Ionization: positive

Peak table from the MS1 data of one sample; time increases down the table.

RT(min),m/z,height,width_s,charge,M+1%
16.92,626.614,1.7e1,6,-,-
16.92,197.973,1.2e1,5,-,-
16.93,538.500,5.7e1,5,-,-
16.93,690.628,4.1e1,4,-,-
16.93,229.135,3.7e1,5,-,-
16.93,583.556,3.3e1,4,-,-
16.93,102.099,1.6e1,5,-,-
16.93,259.142,1.3e1,5,-,-
16.94,664.627,5.0e1,4,1,43
16.94,628.518,3.7e1,7,-,-
16.94,688.633,3.3e1,4,-,-
16.94,158.964,3.2e1,3,-,-
16.94,512.475,3.2e1,5,-,-
16.94,653.624,2.4e1,5,-,-
16.94,645.582,2.1e1,6,-,-
16.95,578.529,6.6e1,7,-,-
16.95,582.546,5.1e1,3,-,-
16.95,540.508,3.3e1,6,-,-
16.95,705.672,1.9e1,4,-,-
16.95,716.639,1.8e1,4,-,-
16.95,618.552,6.1e1,4,-,-
16.95,610.573,6.1e1,4,-,-
16.95,494.447,2.1e1,3,-,-
16.95,442.282,1.5e1,6,-,-
16.96,584.556,2.6e1,4,-,-
16.96,629.532,2.1e1,3,-,-
16.97,952.515,2.9e1,3,-,-
16.97,583.437,2.0e1,4,-,-
16.97,821.485,1.8e1,3,-,-
16.98,268.254,4.3e1,4,-,-
16.98,603.520,2.8e1,3,-,-
16.99,393.291,2.4e1,3,-,-
17.00,376.305,6.0e1,3,-,-
17.00,392.292,5.1e1,3,-,-
17.00,254.243,4.8e1,4,-,-
17.00,209.154,3.1e1,3,-,-
17.00,575.370,1.7e1,6,-,-
17.01,649.602,6.8e1,7,-,-
17.01,193.156,5.2e1,6,-,-
17.01,1027.468,4.4e1,10,-,-
17.01,211.167,3.7e1,3,-,-
17.01,384.330,2.3e1,2,-,-
17.01,661.429,1.5e1,3,-,-
17.02,821.468,3.0e1,2,-,-
17.02,549.482,2.6e1,4,-,-
17.02,484.453,1.6e1,4,-,-
17.03,550.494,6.1e1,7,-,-
17.03,894.423,3.8e1,5,-,-
17.03,1066.484,2.6e1,8,-,-
17.03,544.430,1.9e1,4,-,-
17.03,655.544,1.8e1,3,-,-
17.03,603.364,1.2e1,5,-,-
17.04,955.550,7.1e1,4,-,-
17.04,618.552,6.8e1,3,-,-
17.04,652.619,6.2e1,3,-,-
17.04,576.501,5.8e1,10,-,-
17.04,690.629,4.2e1,6,-,-
17.04,589.502,3.3e1,5,-,-
17.04,569.541,3.1e1,5,-,-
17.04,1028.476,2.6e1,6,-,-
17.05,564.504,7.1e1,8,-,-
17.05,648.598,6.9e1,9,-,-
17.05,624.594,6.0e1,7,-,-
17.05,853.393,5.8e1,11,1,51
17.05,1028.492,2.9e1,10,-,-
17.06,650.616,7.0e1,8,-,-
17.06,609.564,5.8e1,6,-,-
17.06,510.472,4.9e1,7,-,-
17.06,789.446,3.7e1,4,-,-
17.06,684.584,3.2e1,4,-,-
17.06,631.559,2.9e1,6,-,-
17.06,742.676,2.3e1,4,-,-
17.06,558.459,2.1e1,4,-,-
17.06,507.433,1.4e1,4,-,-
17.06,582.549,7.2e1,6,-,-
17.06,596.571,7.1e1,4,-,-
17.06,595.551,5.1e1,6,-,-
17.06,664.627,4.7e1,6,-,-
17.06,686.611,4.5e1,5,-,-
17.06,565.515,3.9e1,7,-,-
17.06,124.088,1.2e1,3,-,-
17.07,538.494,6.5e1,11,-,-
17.07,562.490,6.1e1,12,-,-
17.07,494.440,2.7e1,5,-,-
17.07,508.453,2.3e1,4,-,-
17.07,362.903,2.3e1,3,-,-
17.08,610.572,7.1e1,6,-,-
17.08,265.956,5.9e1,8,-,-
17.08,614.498,4.6e1,6,-,-
17.08,560.486,4.2e1,9,-,-
17.08,443.298,4.1e1,10,-,-
17.08,716.643,3.2e1,6,-,-
17.08,197.977,1.9e1,3,-,-
17.08,326.865,1.5e1,3,-,-
17.09,576.510,6.4e1,14,-,-
17.09,548.476,4.9e1,11,-,-
17.09,567.540,4.5e1,6,-,-
17.09,575.488,3.4e1,4,-,-
17.09,537.485,3.4e1,8,-,-
17.09,368.369,3.3e1,6,-,-
17.09,533.442,2.5e1,8,-,-
17.09,146.984,2.5e1,20,-,-
17.09,570.425,2.2e1,5,-,-
17.10,934.440,6.2e1,7,-,-
17.10,638.611,5.5e1,9,-,-
17.10,623.586,4.6e1,6,-,-
17.10,526.505,4.3e1,7,-,-
17.10,747.468,4.0e1,5,-,-
17.10,597.581,3.0e1,4,-,-
17.11,604.535,7.4e1,19,-,-
17.11,694.446,6.4e1,5,-,-
17.11,565.498,4.6e1,5,-,-
17.11,661.611,3.7e1,3,-,-
17.11,563.491,3.5e1,10,-,-
17.11,518.425,2.3e1,4,-,-
17.11,607.385,1.9e1,5,-,-
17.11,102.092,1.9e1,6,-,-
17.12,662.600,7.1e1,5,1,51
17.12,709.474,6.0e1,4,-,-
17.12,601.497,3.9e1,8,-,-
17.12,702.645,3.7e1,5,-,-
17.12,549.485,3.6e1,12,-,-
17.12,215.122,3.3e1,6,-,-
17.12,670.583,3.2e1,9,-,-
17.12,496.451,2.9e1,8,-,-
17.12,485.329,1.5e1,7,-,-
17.12,383.256,1.3e1,5,-,-
17.12,540.518,4.7e1,4,-,-
17.12,508.447,3.4e1,11,-,-
17.12,559.471,2.1e1,5,-,-
17.12,727.658,1.2e1,5,-,-
17.13,600.500,4.1e1,9,-,-
17.13,625.598,2.9e1,11,-,-
17.13,182.187,2.6e1,11,-,-
17.13,575.369,2.4e1,4,-,-
17.13,511.468,2.1e1,7,-,-
17.14,632.559,7.2e1,24,1,60
17.14,548.482,5.8e1,9,-,-
17.14,666.635,5.3e1,5,-,-
17.14,546.459,4.0e1,14,-,-
17.14,539.498,3.8e1,9,-,-
17.14,504.399,1.7e1,6,-,-
17.14,501.832,1.2e1,5,-,-
17.15,685.159,5.6e1,7,1,71
17.15,616.529,5.4e1,4,-,-
17.15,934.435,3.5e1,2,-,-
17.15,665.611,3.3e1,5,-,-
17.15,687.146,2.9e1,3,-,-
17.15,699.157,2.4e1,5,-,-
17.15,694.674,2.4e1,5,-,-
17.16,684.154,7.3e1,8,-,-
17.16,144.986,6.5e1,40,-,-
17.16,612.560,5.6e1,4,-,-
17.16,273.159,4.8e1,11,-,-
17.16,129.991,4.6e1,43,-,-
17.16,595.546,4.6e1,3,-,-
17.16,698.172,3.7e1,7,-,-
17.16,615.509,3.5e1,10,-,-
17.16,521.440,2.9e1,8,-,-
17.16,498.476,2.4e1,3,-,-
17.16,484.454,1.7e1,6,-,-
17.16,701.172,1.2e1,4,-,-
17.17,602.526,6.0e1,16,-,-
17.17,656.555,3.7e1,2,-,-
17.17,520.449,3.6e1,11,-,-
17.17,555.519,3.5e1,3,-,-
17.17,682.584,3.4e1,6,-,-
17.17,549.477,3.2e1,5,-,-
17.17,859.529,3.0e1,9,-,-
17.17,326.869,2.1e1,5,-,-
17.17,593.540,5.3e1,8,-,-
17.17,686.600,4.4e1,5,-,-
17.17,577.516,4.2e1,6,-,-
17.17,597.571,3.5e1,4,-,-
17.17,469.890,2.8e1,4,-,-
17.18,674.607,5.9e1,11,-,-
17.18,630.555,5.9e1,5,-,-
17.18,540.505,5.8e1,4,-,-
17.18,642.542,4.0e1,11,-,-
17.18,673.586,3.6e1,5,-,-
17.18,304.968,3.4e1,7,-,-
17.18,691.106,2.2e1,4,-,-
17.18,839.561,1.4e1,4,-,-
17.18,740.669,1.3e1,4,-,-
17.19,664.625,7.2e1,5,-,-
17.19,650.605,7.2e1,14,-,-
17.19,582.558,7.1e1,5,-,-
17.19,576.498,6.6e1,5,-,-
17.19,690.634,6.0e1,9,-,-
17.19,581.547,4.8e1,4,-,-
17.19,692.640,4.6e1,6,-,-
17.19,534.460,4.3e1,5,-,-
17.19,642.551,3.7e1,6,-,-
17.19,659.570,3.2e1,4,-,-
17.19,724.610,2.3e1,6,-,-
17.19,726.603,2.1e1,3,-,-
17.20,564.518,7.4e1,3,-,-
17.20,550.490,7.3e1,6,-,-
17.20,619.556,5.1e1,5,-,-
17.20,430.896,4.8e1,10,-,-
17.20,572.463,4.1e1,4,-,-
17.20,589.497,4.1e1,11,-,-
17.20,677.618,3.5e1,6,-,-
17.20,537.487,3.5e1,5,-,-
17.20,687.630,1.8e1,4,-,-
17.20,545.443,1.7e1,4,-,-
17.20,197.969,1.4e1,8,-,-
17.21,554.529,7.1e1,9,-,-
17.21,574.493,5.7e1,14,-,-
17.21,635.579,5.4e1,6,-,-
17.21,672.580,4.5e1,2,-,-
17.21,537.477,3.1e1,8,-,-
17.21,559.454,2.7e1,9,-,-
17.21,508.904,1.6e1,7,-,-
17.22,624.593,7.0e1,9,1,52
17.22,638.600,6.3e1,15,-,-
17.22,540.515,5.5e1,4,-,-
17.22,551.484,4.4e1,5,-,-
17.22,544.463,2.5e1,4,-,-
17.22,693.660,2.3e1,6,-,-
17.22,556.467,2.0e1,5,-,-
17.22,699.602,2.0e1,7,-,-
17.22,745.655,1.5e1,4,-,-
17.23,630.541,6.0e1,5,-,-
17.23,649.586,5.2e1,11,-,-
17.23,633.581,4.1e1,5,-,-
17.23,537.877,2.6e1,13,-,-
17.23,530.800,1.7e1,5,-,-
17.23,623.575,5.9e1,9,-,-
17.23,577.498,3.7e1,7,-,-
17.23,689.628,3.0e1,9,-,-
17.23,728.652,2.5e1,9,-,-
17.23,456.433,1.2e1,5,-,-
17.24,660.582,7.3e1,6,-,-
17.24,399.301,3.1e1,6,-,-
17.24,533.444,2.3e1,8,-,-
17.24,597.453,1.8e1,4,-,-
17.25,568.536,7.4e1,18,-,-
17.25,678.628,5.7e1,7,-,-
17.25,591.526,5.6e1,12,-,-
17.25,651.611,4.1e1,15,-,-
17.25,661.604,3.7e1,5,-,-
17.25,401.914,3.0e1,10,-,-
17.25,613.482,2.9e1,14,-,-
17.25,535.467,2.5e1,5,-,-
17.25,691.630,2.2e1,3,-,-
17.25,733.693,1.4e1,6,-,-
17.26,562.496,6.1e1,15,-,-
17.26,442.284,5.8e1,8,-,-
17.26,443.308,5.0e1,9,-,-
17.26,692.663,4.3e1,5,-,-
17.26,182.190,3.4e1,13,-,-
17.26,714.622,2.9e1,3,-,-
17.26,506.443,2.2e1,6,-,-
17.26,527.505,1.7e1,10,-,-
17.27,560.472,5.0e1,7,-,-
17.27,510.468,4.8e1,7,-,-
17.27,684.587,3.9e1,9,-,-
17.27,528.513,2.3e1,6,-,-
17.27,583.443,1.3e1,3,-,-
17.28,674.600,6.4e1,9,-,-
17.28,158.965,6.3e1,29,-,-
17.28,664.625,5.7e1,4,1,65
17.28,714.637,3.1e1,4,-,-
17.28,599.470,3.0e1,7,-,-
17.28,619.409,2.2e1,11,-,-
17.28,776.474,2.2e1,3,-,-
17.28,853.362,1.4e1,4,-,-
17.28,540.504,5.9e1,6,-,-
17.28,672.599,5.1e1,8,-,-
17.28,567.525,3.9e1,4,-,-
17.28,304.959,3.4e1,4,-,-
17.28,681.648,3.0e1,4,-,-
17.28,566.841,2.7e1,4,-,-
17.28,559.443,2.0e1,4,-,-
17.28,102.098,1.8e1,8,-,-
17.28,103.960,1.8e1,10,-,-
17.29,538.497,6.8e1,14,-,-
17.29,549.475,3.9e1,5,-,-
17.29,487.337,3.6e1,4,-,-
17.29,547.460,3.5e1,8,-,-
17.29,102.134,3.3e1,31,-,-
17.29,573.473,3.0e1,4,-,-
17.29,498.465,2.8e1,5,-,-
17.29,326.862,2.0e1,4,-,-
17.29,462.823,1.5e1,2,-,-
17.30,526.494,5.7e1,13,-,-
17.30,565.512,4.7e1,4,-,-
17.30,614.503,3.7e1,5,-,-
17.30,639.627,3.4e1,10,-,-
17.30,532.455,2.4e1,4,-,-
17.30,509.447,2.2e1,7,-,-
17.30,496.460,2.2e1,3,-,-
17.30,707.663,2.0e1,7,-,-
17.30,513.486,1.4e1,5,-,-
17.31,623.408,5.6e1,6,-,-
17.31,609.576,5.1e1,19,-,-
17.31,508.456,3.1e1,4,-,-
17.31,545.445,2.6e1,3,-,-
17.32,595.555,5.5e1,13,-,-
17.32,524.485,4.9e1,10,-,-
17.32,584.550,4.7e1,4,-,-
17.32,717.653,2.2e1,4,-,-
17.32,102.093,2.2e1,8,-,-
17.32,637.360,1.2e1,5,-,-
17.33,630.547,6.7e1,5,-,-
17.33,666.624,5.8e1,6,-,-
17.33,688.612,5.3e1,4,-,-
17.33,704.643,5.2e1,4,-,-
17.33,551.486,4.2e1,3,-,-
17.33,601.499,3.9e1,2,-,-
17.33,469.897,3.0e1,4,-,-
17.33,659.577,2.4e1,2,-,-
17.33,834.675,1.3e1,3,-,-
17.34,607.550,5.7e1,10,-,-
17.34,611.595,3.4e1,9,-,-
17.34,665.616,3.4e1,5,-,-
17.34,511.467,3.0e1,6,-,-
17.34,645.563,3.0e1,4,-,-
17.34,471.309,2.0e1,4,-,-
17.34,660.594,6.7e1,4,-,-
17.34,579.527,5.6e1,14,-,-
17.34,589.509,4.2e1,5,-,-
17.34,569.544,2.9e1,7,-,-
17.34,555.534,2.6e1,5,-,-
17.34,197.974,2.1e1,8,-,-
17.34,605.857,1.9e1,12,-,-
17.34,457.290,1.9e1,3,-,-
17.34,236.982,1.6e1,3,-,-
17.35,648.587,7.5e1,5,-,-
17.35,566.519,7.2e1,8,-,-
17.35,512.490,4.1e1,18,-,-
17.35,510.470,4.0e1,5,-,-
17.35,633.574,3.9e1,3,-,-
17.35,629.532,3.4e1,9,-,-
17.35,766.676,1.7e1,5,-,-
17.36,430.888,5.7e1,11,-,-
17.36,520.453,4.1e1,9,-,-
17.36,738.654,2.5e1,4,-,-
17.37,645.569,3.4e1,11,-,-
17.37,304.961,3.2e1,4,-,-
17.37,728.645,2.9e1,4,-,-
17.37,470.452,1.6e1,4,-,-
17.38,554.522,6.2e1,4,-,-
17.38,692.655,5.0e1,5,-,-
17.38,574.491,5.0e1,3,-,-
17.38,647.584,4.4e1,21,-,-
17.38,600.495,4.2e1,6,-,-
17.38,487.324,3.2e1,5,-,-
17.38,631.552,3.1e1,4,-,-
17.38,399.292,3.1e1,5,-,-
17.38,561.469,3.0e1,5,-,-
17.38,809.804,1.5e1,3,-,-
17.39,265.956,7.5e1,7,-,-
17.39,624.603,7.1e1,5,-,-
17.39,550.499,7.0e1,13,-,-
17.39,690.627,5.8e1,9,-,-
17.39,607.562,5.7e1,5,-,-
17.39,579.515,5.4e1,5,-,-
17.39,581.535,4.7e1,24,-,-
17.39,421.307,4.6e1,7,-,-
17.39,549.475,3.4e1,3,-,-
17.39,673.595,3.2e1,5,-,-
17.39,575.493,3.1e1,5,-,-
17.39,102.101,1.8e1,5,-,-
17.39,257.127,1.5e1,7,-,-
17.39,593.537,5.9e1,7,-,-
17.39,674.617,5.5e1,5,-,-
17.39,577.508,4.7e1,12,-,-
17.39,352.340,3.7e1,4,-,-
17.39,587.478,3.3e1,10,-,-
17.39,182.189,3.2e1,5,-,-
17.39,455.285,3.2e1,2,-,-
17.39,494.427,3.1e1,4,-,-
17.39,541.521,2.3e1,8,-,-
17.39,611.461,1.4e1,5,-,-
17.40,588.512,5.7e1,14,-,-
17.40,690.638,5.3e1,14,-,-
17.40,524.477,5.1e1,5,-,-
17.40,215.122,3.6e1,15,-,-
17.40,484.457,2.0e1,9,-,-
17.40,259.143,1.4e1,2,-,-
17.40,479.406,1.2e1,6,-,-
17.41,567.532,5.1e1,9,-,-
17.41,704.636,4.4e1,3,-,-
17.41,522.462,3.9e1,5,-,-
17.41,561.479,3.5e1,29,-,-
17.41,691.628,3.4e1,4,-,-
17.41,471.322,1.7e1,4,-,-
17.42,662.598,7.2e1,9,-,-
17.42,688.626,5.4e1,4,-,-
17.42,537.474,2.9e1,8,-,-
17.42,535.461,2.9e1,11,-,-
17.42,566.853,2.2e1,7,-,-
17.42,504.408,1.9e1,5,-,-
17.42,634.832,1.8e1,3,-,-
17.42,497.438,1.4e1,7,-,-
17.43,229.136,3.7e1,24,-,-
17.43,754.359,3.2e1,3,-,-
17.43,814.434,2.9e1,3,-,-
